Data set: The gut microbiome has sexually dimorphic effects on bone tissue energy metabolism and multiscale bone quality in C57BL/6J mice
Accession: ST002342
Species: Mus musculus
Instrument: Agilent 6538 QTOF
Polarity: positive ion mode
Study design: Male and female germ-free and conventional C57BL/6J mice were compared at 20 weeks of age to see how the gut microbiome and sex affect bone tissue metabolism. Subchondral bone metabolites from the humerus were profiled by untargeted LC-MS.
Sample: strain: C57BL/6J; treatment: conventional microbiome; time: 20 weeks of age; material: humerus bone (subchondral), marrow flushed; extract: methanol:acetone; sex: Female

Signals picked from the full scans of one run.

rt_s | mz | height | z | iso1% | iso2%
294 | 744.545 | 5.4e4 | 1 | 48 | -
294 | 746.558 | 2.7e4 | 1 | 38 | -
294 | 152.115 | 1.5e4 | - | - | -
294 | 730.566 | 1.4e4 | 1 | 49 | -
294 | 742.525 | 1.2e4 | - | - | -
294 | 229.976 | 9.0e3 | - | - | -
294 | 130.048 | 8.4e3 | - | - | -
294 | 192.020 | 8.1e3 | - | - | -
296 | 718.528 | 2.9e4 | 1 | 39 | 28
296 | 716.515 | 2.2e4 | - | - | -
296 | 214.003 | 2.1e4 | - | - | -
296 | 102.053 | 1.7e4 | - | - | -
296 | 738.493 | 8.4e3 | - | - | -
297 | 704.547 | 1.7e4 | 1 | 43 | -
297 | 274.196 | 8.0e3 | - | - | -
299 | 138.101 | 1.1e5 | 1 | 10 | -
300 | 124.082 | 1.6e6 | 1 | 8 | -
300 | 138.097 | 1.1e5 | - | - | -
300 | 164.024 | 4.2e4 | - | - | -
300 | 179.997 | 2.0e4 | - | - | -
301 | 357.209 | 9.5e3 | - | - | -
301 | 166.128 | 9.2e3 | - | - | -
303 | 122.068 | 1.2e4 | - | - | -
303 | 124.191 | 8.5e3 | - | - | -
307 | 428.227 | 4.2e4 | 2 | 39 | -
307 | 436.209 | 1.0e4 | - | - | -
307 | 112.891 | 1.0e4 | - | - | -
307 | 849.434 | 8.6e3 | 1 | 49 | -
308 | 833.464 | 2.3e4 | 1 | 38 | 12
308 | 150.012 | 1.7e4 | - | - | -
314 | 154.021 | 1.9e4 | - | - | -
315 | 116.069 | 1.0e5 | 1 | 7 | -
315 | 160.031 | 5.4e4 | 1 | 8 | -
315 | 138.048 | 2.0e4 | - | - | -
315 | 812.533 | 1.3e4 | 1 | 58 | -
315 | 836.530 | 1.2e4 | 1 | 46 | -
315 | 530.279 | 8.3e3 | - | - | -
316 | 381.243 | 1.3e4 | 1 | 25 | -
316 | 365.273 | 1.3e4 | - | - | -
316 | 343.287 | 1.2e4 | 1 | 25 | -
316 | 112.895 | 1.0e4 | - | - | -
316 | 240.230 | 8.1e3 | - | - | -
318 | 194.112 | 2.4e4 | 1 | 18 | -
319 | 788.534 | 1.2e4 | 1 | 47 | -
320 | 458.228 | 1.0e4 | 2 | 45 | -
322 | 450.237 | 3.8e4 | 2 | 47 | -
322 | 877.486 | 1.3e4 | 1 | 56 | -
322 | 790.547 | 1.0e4 | 1 | 47 | 32
327 | 158.114 | 2.9e4 | 1 | 10 | -
327 | 207.010 | 1.6e4 | - | - | -
329 | 191.038 | 5.5e4 | 1 | 8 | -
330 | 144.099 | 6.2e4 | 1 | 9 | -
330 | 130.048 | 2.3e4 | - | - | -
331 | 177.019 | 8.7e3 | - | - | -
334 | 466.326 | 5.5e4 | 1 | 31 | -
334 | 464.308 | 2.1e4 | 1 | 26 | -
334 | 488.306 | 1.4e4 | - | - | -
335 | 156.039 | 3.2e4 | - | - | -
335 | 482.253 | 9.7e3 | - | - | -
335 | 480.239 | 9.2e3 | 2 | 58 | -
337 | 118.082 | 6.1e5 | 1 | 7 | 1
337 | 438.289 | 1.1e5 | 1 | 25 | 4
337 | 140.066 | 6.3e4 | 1 | 7 | -
337 | 472.247 | 4.1e4 | 2 | 42 | -
337 | 257.141 | 3.0e4 | - | - | -
337 | 460.270 | 2.1e4 | 1 | 34 | -
337 | 921.509 | 1.2e4 | 1 | 40 | -
337 | 528.302 | 7.7e3 | - | - | -
338 | 502.284 | 3.9e4 | 1 | 26 | -
338 | 526.282 | 3.8e4 | 1 | 31 | -
338 | 472.255 | 3.4e4 | 2 | 51 | -
338 | 524.265 | 1.0e4 | - | - | -
338 | 548.264 | 7.7e3 | - | - | -
341 | 480.300 | 2.4e4 | 1 | 33 | -
342 | 478.282 | 1.8e4 | 1 | 27 | -
344 | 482.314 | 1.3e5 | 1 | 25 | 4
344 | 504.297 | 3.3e4 | 1 | 26 | -
345 | 454.283 | 4.4e4 | 1 | 25 | -
345 | 476.269 | 1.2e4 | - | - | -
346 | 909.534 | 1.6e4 | 1 | 57 | 27
346 | 627.526 | 1.5e4 | 1 | 50 | 17
350 | 494.264 | 3.4e4 | 2 | 59 | -
350 | 471.122 | 1.1e4 | - | - | -
350 | 502.253 | 1.0e4 | 2 | 55 | -
353 | 468.341 | 1.2e4 | 1 | 29 | -
353 | 878.557 | 8.7e3 | 1 | 77 | -
354 | 451.160 | 7.2e4 | - | - | -
354 | 473.140 | 7.0e4 | 1 | 20 | 4
354 | 495.123 | 2.4e4 | 1 | 20 | -
354 | 452.158 | 1.5e4 | 1 | 25 | -
354 | 440.308 | 1.4e4 | - | - | -
356 | 854.558 | 7.8e3 | 1 | 55 | -
359 | 856.574 | 1.4e4 | 1 | 64 | 42
360 | 834.589 | 6.3e4 | 1 | 50 | 30
360 | 832.571 | 4.0e4 | 1 | 53 | -
360 | 830.555 | 3.2e4 | 1 | 45 | -
361 | 806.556 | 2.1e5 | 1 | 50 | -
361 | 810.591 | 1.3e5 | 1 | 48 | 26
361 | 828.542 | 4.0e4 | 1 | 52 | -
361 | 818.591 | 1.3e4 | 1 | 57 | -
361 | 816.573 | 9.2e3 | - | - | -
361 | 820.602 | 8.4e3 | - | - | -
363 | 782.559 | 2.4e5 | 1 | 47 | -
363 | 804.542 | 4.9e4 | 1 | 50 | -
363 | 796.611 | 3.0e4 | 1 | 49 | 27
363 | 794.591 | 3.0e4 | 1 | 52 | -
363 | 792.582 | 2.7e4 | 1 | 52 | -
364 | 768.583 | 8.2e4 | 1 | 48 | -
364 | 516.277 | 4.4e4 | 2 | 50 | -
365 | 786.592 | 2.8e5 | 1 | 45 | -
365 | 788.602 | 1.3e5 | 1 | 43 | -
365 | 784.574 | 1.1e5 | 1 | 46 | -
365 | 790.557 | 1.9e4 | 1 | 56 | -
365 | 814.616 | 1.6e4 | - | - | -
365 | 506.353 | 1.3e4 | - | - | -
367 | 772.609 | 6.0e4 | 1 | 48 | -
367 | 771.594 | 1.9e4 | - | - | -
368 | 760.572 | 7.4e5 | 1 | 42 | 30
368 | 758.560 | 4.7e5 | 1 | 46 | -
368 | 780.546 | 8.1e4 | 1 | 54 | -
368 | 798.536 | 1.4e4 | - | - | -
368 | 840.510 | 1.1e4 | - | - | -
369 | 746.596 | 2.5e5 | 1 | 33 | -
369 | 744.582 | 1.7e5 | 1 | 43 | -
369 | 732.542 | 9.4e4 | 1 | 44 | -
369 | 766.560 | 2.7e4 | 1 | 47 | -
369 | 754.523 | 1.8e4 | - | - | -
369 | 816.563 | 1.4e4 | - | - | -
369 | 800.562 | 1.2e4 | - | - | -
369 | 812.543 | 1.1e4 | - | - | -
371 | 734.557 | 1.3e6 | 1 | 42 | 10
371 | 756.540 | 2.5e5 | 1 | 43 | -
371 | 478.320 | 5.4e4 | 1 | 28 | -
371 | 749.611 | 3.3e4 | - | - | -
371 | 718.565 | 3.2e4 | 1 | 41 | -
371 | 814.497 | 1.7e4 | - | - | -
371 | 814.546 | 1.3e4 | - | - | -
371 | 395.215 | 1.3e4 | - | - | -
371 | 841.516 | 1.1e4 | 1 | 82 | -
372 | 720.580 | 5.0e5 | 1 | 34 | 11
372 | 706.524 | 1.2e5 | 1 | 42 | -
372 | 742.562 | 7.8e4 | 1 | 45 | -
372 | 774.553 | 1.5e4 | - | - | -
372 | 788.534 | 1.5e4 | 1 | 47 | -
372 | 378.769 | 1.3e4 | - | - | -
373 | 692.552 | 3.1e4 | 1 | 46 | -
373 | 728.509 | 2.5e4 | - | - | -
375 | 174.143 | 9.2e3 | - | - | -
378 | 538.794 | 2.2e4 | - | - | -
378 | 111.940 | 1.0e4 | - | - | -
379 | 538.285 | 3.3e4 | - | - | -
379 | 526.306 | 1.0e4 | 1 | 33 | -
379 | 790.547 | 9.4e3 | 1 | 55 | -
379 | 427.292 | 8.9e3 | - | - | -
380 | 853.574 | 1.0e4 | 1 | 53 | 46
383 | 102.951 | 8.9e3 | - | - | -
387 | 100.953 | 4.9e4 | - | - | -
391 | 560.300 | 3.0e4 | 2 | 52 | -
391 | 133.928 | 1.8e4 | - | - | -
391 | 186.100 | 9.9e3 | - | - | -
391 | 230.092 | 9.6e3 | - | - | -
391 | 127.028 | 8.6e3 | - | - | -
393 | 124.963 | 2.5e4 | - | - | -
394 | 813.673 | 2.9e5 | 1 | 49 | -
394 | 815.688 | 1.2e5 | 1 | 43 | 12
394 | 833.645 | 4.5e4 | 1 | 69 | -
394 | 418.324 | 4.1e4 | 2 | 58 | -
394 | 435.302 | 3.5e4 | 2 | 58 | -
394 | 837.666 | 3.0e4 | 1 | 44 | 21
394 | 436.304 | 1.9e4 | 2 | 45 | -
394 | 434.801 | 1.8e4 | - | - | -
394 | 399.339 | 1.5e4 | - | - | -
395 | 811.661 | 2.4e5 | 1 | 51 | -
395 | 835.654 | 6.9e4 | 1 | 49 | -
395 | 434.294 | 3.5e4 | - | - | -
395 | 417.315 | 2.8e4 | 2 | 65 | -
395 | 398.332 | 2.6e4 | - | - | -
395 | 433.294 | 1.8e4 | 2 | 49 | -
395 | 801.674 | 1.6e4 | 1 | 52 | -
395 | 398.839 | 1.4e4 | - | - | -
395 | 425.303 | 9.4e3 | - | - | -
395 | 823.654 | 8.3e3 | - | - | -
397 | 787.655 | 8.1e4 | 1 | 57 | 16
397 | 809.641 | 2.8e4 | 1 | 52 | -
397 | 785.646 | 1.4e4 | - | - | -
397 | 385.328 | 1.3e4 | - | - | -
397 | 111.940 | 9.4e3 | - | - | -
398 | 705.582 | 7.7e4 | - | - | -
398 | 760.630 | 1.9e4 | - | - | -
399 | 110.005 | 1.5e4 | - | - | -
399 | 126.961 | 1.4e4 | - | - | -
399 | 728.565 | 8.2e3 | - | - | -
399 | 729.579 | 7.8e3 | - | - | -
401 | 731.601 | 1.0e5 | 1 | 44 | 13
401 | 753.577 | 2.7e4 | 1 | 43 | -
401 | 357.294 | 1.2e4 | - | - | -
401 | 101.962 | 8.6e3 | - | - | -
402 | 703.569 | 7.6e5 | 1 | 43 | 12
402 | 725.546 | 1.9e5 | 1 | 40 | -
402 | 343.281 | 7.1e4 | 2 | 44 | -
402 | 184.070 | 5.7e4 | - | - | -
402 | 363.268 | 4.0e4 | 2 | 65 | -
402 | 380.246 | 3.7e4 | 2 | 44 | -
402 | 264.262 | 2.8e4 | - | - | -
402 | 383.780 | 2.8e4 | 2 | 71 | -
402 | 400.758 | 1.9e4 | 2 | 45 | -
402 | 354.263 | 1.7e4 | 2 | 58 | -
402 | 701.551 | 1.3e4 | - | - | -
402 | 502.494 | 1.1e4 | - | - | -
402 | 401.762 | 7.7e3 | - | - | -
403 | 371.259 | 1.1e5 | 2 | 41 | -
403 | 370.241 | 2.7e4 | 2 | 59 | -
403 | 582.319 | 2.0e4 | 2 | 56 | -
403 | 381.243 | 1.6e4 | - | - | -
403 | 689.554 | 1.3e4 | - | - | -
403 | 362.255 | 1.1e4 | - | - | -
403 | 793.532 | 7.7e3 | - | - | -
406 | 719.563 | 1.6e4 | - | - | -
409 | 276.094 | 7.6e3 | - | - | -
410 | 569.334 | 9.7e3 | - | - | -
412 | 131.927 | 2.3e4 | - | - | -
413 | 480.338 | 1.3e4 | - | - | -
413 | 135.923 | 1.1e4 | - | - | -
414 | 568.330 | 2.9e4 | - | - | -
414 | 303.643 | 9.6e3 | - | - | -
414 | 590.311 | 8.0e3 | - | - | -
416 | 604.326 | 1.6e4 | 2 | 53 | -
417 | 524.361 | 1.8e5 | 1 | 29 | 6
417 | 281.658 | 6.7e4 | 2 | 31 | -
417 | 546.344 | 4.6e4 | - | - | -
417 | 544.330 | 1.4e4 | 1 | 40 | -
417 | 608.317 | 9.7e3 | - | - | -
418 | 522.348 | 3.2e4 | 1 | 29 | -
418 | 280.649 | 1.3e4 | - | - | -
421 | 496.331 | 2.8e5 | 1 | 27 | 5
421 | 104.104 | 1.9e5 | 1 | 6 | -
421 | 518.318 | 6.0e4 | 1 | 30 | -
421 | 520.331 | 2.5e4 | - | - | -
421 | 580.281 | 1.8e4 | - | - | -
421 | 111.513 | 1.7e4 | - | - | -
421 | 279.642 | 8.2e3 | - | - | -
423 | 267.642 | 1.1e5 | 2 | 30 | -
423 | 148.529 | 2.4e4 | - | - | -
423 | 111.510 | 2.0e4 | - | - | -
423 | 309.618 | 1.2e4 | - | - | -
423 | 312.021 | 1.1e4 | - | - | -
425 | 510.383 | 4.4e4 | 1 | 28 | -
425 | 274.669 | 3.0e4 | 2 | 25 | -
427 | 508.366 | 5.7e4 | 1 | 29 | -
427 | 273.661 | 3.7e4 | 2 | 28 | -
427 | 530.351 | 1.0e4 | - | - | -
427 | 118.907 | 8.8e3 | - | - | -
428 | 260.650 | 5.5e4 | - | - | -
428 | 626.342 | 1.1e4 | 2 | 54 | -
429 | 482.353 | 1.5e5 | 1 | 25 | -
429 | 261.156 | 2.7e4 | - | - | -
429 | 504.336 | 2.3e4 | - | - | -
429 | 506.353 | 1.2e4 | - | - | -
435 | 175.113 | 1.1e4 | - | - | -
438 | 175.118 | 9.4e3 | - | - | -
440 | 231.905 | 1.3e4 | - | - | -
440 | 178.884 | 8.9e3 | - | - | -
443 | 204.884 | 1.4e4 | - | - | -
443 | 318.871 | 1.1e4 | - | - | -
444 | 114.914 | 2.0e4 | - | - | -
448 | 214.915 | 6.5e4 | 1 | 6 | -
450 | 101.948 | 1.1e5 | - | - | -
451 | 138.097 | 3.0e4 | - | - | -
454 | 188.914 | 5.5e4 | - | - | -
454 | 125.984 | 8.1e3 | - | - | -
457 | 140.915 | 1.6e4 | - | - | -
458 | 138.101 | 2.7e4 | - | - | -
461 | 230.884 | 1.9e4 | - | - | -
461 | 162.916 | 1.3e4 | - | - | -
463 | 110.067 | 3.1e4 | - | - | -
463 | 133.924 | 7.7e3 | - | - | -
469 | 143.995 | 1.2e4 | - | - | -
473 | 120.933 | 9.6e3 | - | - | -
474 | 238.997 | 1.1e4 | - | - | -
481 | 142.974 | 7.8e3 | - | - | -
487 | 109.940 | 6.7e4 | - | - | -
523 | 113.961 | 1.0e4 | - | - | -
536 | 122.961 | 6.6e4 | - | - | -
540 | 160.982 | 8.0e3 | - | - | -
549 | 138.097 | 2.1e4 | - | - | -
555 | 104.104 | 9.7e4 | 1 | 5 | -
555 | 258.107 | 2.2e4 | 1 | 13 | -
555 | 280.090 | 1.0e4 | - | - | -
556 | 280.084 | 9.3e3 | - | - | -
581 | 138.097 | 1.8e4 | - | - | -
585 | 220.880 | 1.2e4 | - | - | -
602 | 138.101 | 1.7e4 | 1 | 11 | -
609 | 138.097 | 1.6e4 | - | - | -
621 | 138.101 | 1.6e4 | - | - | -
634 | 184.878 | 8.0e3 | - | - | -
640 | 138.097 | 1.5e4 | - | - | -
651 | 174.874 | 1.8e4 | - | - | -
655 | 138.101 | 1.3e4 | 1 | 15 | -
661 | 156.887 | 1.1e4 | - | - | -
680 | 100.953 | 9.6e3 | - | - | -
692 | 118.919 | 1.3e5 | - | - | -
703 | 138.097 | 1.2e4 | - | - | -
706 | 155.900 | 8.8e3 | - | - | -
724 | 138.097 | 1.2e4 | - | - | -
732 | 136.927 | 1.3e5 | - | - | -
733 | 138.101 | 1.1e4 | - | - | -
733 | 234.902 | 9.9e3 | - | - | -
739 | 138.097 | 1.1e4 | - | - | -
770 | 138.097 | 9.5e3 | - | - | -
773 | 138.101 | 9.6e3 | - | - | -
792 | 138.097 | 9.0e3 | - | - | -
822 | 138.101 | 7.8e3 | - | - | -
839 | 138.097 | 7.9e3 | - | - | -
843 | 138.101 | 7.6e3 | - | - | -
1045 | 113.006 | 9.8e3 | - | - | -
1063 | 106.001 | 5.8e4 | - | - | -
1076 | 124.082 | 3.0e4 | - | - | -
1087 | 192.937 | 8.0e3 | - | - | -
1089 | 194.932 | 1.6e4 | - | - | -
1094 | 131.999 | 2.1e4 | - | - | -
1101 | 134.891 | 9.0e3 | - | - | -
1115 | 104.005 | 3.0e4 | - | - | -
1117 | 193.923 | 8.5e3 | - | - | -
1136 | 109.940 | 9.2e4 | - | - | -
1142 | 122.961 | 9.4e4 | - | - | -
1143 | 100.953 | 8.1e3 | - | - | -
1143 | 120.964 | 8.1e3 | - | - | -
1149 | 140.956 | 8.8e3 | - | - | -
1151 | 193.928 | 1.2e4 | - | - | -
1153 | 134.891 | 1.6e4 | - | - | -
1154 | 141.953 | 9.4e3 | - | - | -
1158 | 175.915 | 1.1e4 | - | - | -
1169 | 141.957 | 8.4e3 | - | - | -
1170 | 152.901 | 1.2e4 | - | - | -
1173 | 230.884 | 8.0e3 | - | - | -
1177 | 113.961 | 1.6e4 | - | - | -
1181 | 124.082 | 1.6e4 | - | - | -
1185 | 136.996 | 7.8e3 | - | - | -
1196 | 193.923 | 1.0e4 | - | - | -
1217 | 193.928 | 9.2e3 | - | - | -
1225 | 112.954 | 7.9e3 | - | - | -
1243 | 124.082 | 1.8e4 | 1 | 13 | -
1253 | 193.923 | 8.2e3 | - | - | -
1320 | 164.925 | 3.5e4 | - | - | -
1327 | 107.965 | 3.6e4 | - | - | -
1330 | 147.087 | 1.1e4 | - | - | -
1331 | 124.082 | 1.6e6 | 1 | 8 | -
1332 | 138.101 | 2.0e5 | 1 | 9 | -
1332 | 152.115 | 2.8e4 | - | - | -
1332 | 166.128 | 2.0e4 | 1 | 14 | -
1334 | 217.097 | 1.2e4 | - | - | -
1339 | 437.190 | 8.5e3 | - | - | -
1341 | 184.883 | 8.4e3 | - | - | -
1342 | 217.103 | 1.2e4 | - | - | -
1343 | 243.936 | 1.1e4 | - | - | -
1356 | 284.326 | 1.8e4 | 1 | 23 | -
1368 | 137.106 | 1.8e4 | - | - | -
1368 | 336.918 | 7.9e3 | - | - | -
1371 | 420.875 | 9.8e3 | - | - | -
1373 | 200.950 | 1.3e4 | - | - | -
1376 | 216.918 | 2.9e4 | - | - | -
1377 | 702.859 | 9.5e3 | - | - | -
1377 | 139.104 | 7.8e3 | - | - | -
1379 | 352.890 | 8.6e3 | - | - | -
1380 | 218.915 | 1.1e4 | - | - | -
1384 | 336.925 | 8.4e3 | - | - | -
1384 | 404.905 | 8.1e3 | - | - | -
1386 | 488.867 | 8.4e3 | - | - | -
1387 | 556.856 | 8.4e3 | - | - | -
1390 | 420.882 | 9.7e3 | - | - | -
1398 | 138.097 | 6.2e4 | - | - | -
1407 | 540.878 | 9.4e3 | - | - | -
1407 | 828.802 | 8.4e3 | - | - | -
1409 | 608.866 | 1.2e4 | - | - | -
1409 | 420.882 | 1.0e4 | - | - | -
1414 | 760.812 | 9.9e3 | - | - | -
1414 | 676.854 | 8.8e3 | - | - | -
1417 | 138.101 | 6.5e4 | 1 | 9 | -
1420 | 362.917 | 2.7e4 | - | - | -
1422 | 362.924 | 2.7e4 | - | - | -
1424 | 702.859 | 2.3e4 | 1 | 14 | -
1424 | 974.801 | 1.0e4 | - | - | -
1424 | 1042.789 | 8.8e3 | - | - | -
1424 | 472.898 | 7.9e3 | - | - | -
1425 | 692.827 | 1.0e4 | - | - | -
1425 | 1110.775 | 7.6e3 | - | - | -
1436 | 138.101 | 5.4e4 | - | - | -
1444 | 137.110 | 1.5e4 | - | - | -
1455 | 217.097 | 8.9e3 | - | - | -
1463 | 138.101 | 4.0e4 | - | - | -
1475 | 138.097 | 3.6e4 | - | - | -
1480 | 362.917 | 1.8e4 | - | - | -
